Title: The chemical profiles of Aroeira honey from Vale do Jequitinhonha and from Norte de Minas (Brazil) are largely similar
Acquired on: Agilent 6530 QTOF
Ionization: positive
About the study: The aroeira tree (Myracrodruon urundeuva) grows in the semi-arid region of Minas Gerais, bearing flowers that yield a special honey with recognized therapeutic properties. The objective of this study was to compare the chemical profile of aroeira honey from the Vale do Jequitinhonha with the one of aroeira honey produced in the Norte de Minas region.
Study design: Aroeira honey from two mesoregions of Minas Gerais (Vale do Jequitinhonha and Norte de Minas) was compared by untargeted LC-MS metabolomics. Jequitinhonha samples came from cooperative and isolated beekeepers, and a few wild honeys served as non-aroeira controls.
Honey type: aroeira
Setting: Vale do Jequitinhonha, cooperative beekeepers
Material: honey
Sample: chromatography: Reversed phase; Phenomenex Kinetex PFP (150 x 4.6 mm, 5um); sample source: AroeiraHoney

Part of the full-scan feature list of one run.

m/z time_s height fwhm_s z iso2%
289.054 155 1.8e3 5 - -
1015.295 155 1.6e3 5 - -
839.249 155 1.6e3 6 1 -
210.077 155 1.5e3 3 - -
277.050 155 1.5e3 3 - -
1172.355 155 1.4e3 4 2 -
321.048 155 1.3e3 3 - -
219.018 155 1.2e3 2 - -
759.236 155 1.1e3 5 - -
369.078 155 9.8e2 3 - -
420.164 155 3.1e3 4 - -
301.140 155 2.9e3 3 - -
335.097 155 2.7e3 4 - -
106.066 155 2.7e3 2 - -
318.133 155 2.4e3 4 - -
929.278 155 2.3e3 6 2 -
606.186 155 2.0e3 4 2 -
1011.304 155 2.0e3 5 - -
169.009 155 2.0e3 5 - -
694.190 155 2.0e3 6 - -
280.101 155 1.9e3 3 - -
216.981 155 1.8e3 3 - -
1010.304 155 1.7e3 7 2 -
937.267 155 1.5e3 7 2 -
361.078 155 1.5e3 5 - -
113.062 155 1.5e3 4 - -
307.013 155 1.4e3 4 - -
1173.368 155 1.4e3 4 - -
416.166 155 1.4e3 3 - -
720.138 155 1.3e3 10 - -
622.668 155 1.3e3 7 - -
241.943 155 1.2e3 7 - -
145.009 155 1.2e3 3 - -
1001.301 155 1.2e3 3 - -
187.072 155 1.1e3 5 - -
356.145 155 1.1e3 3 - -
1018.293 155 1.1e3 6 - -
142.086 156 2.7e3 3 - -
946.276 156 2.6e3 5 2 -
1100.337 156 2.5e3 6 2 -
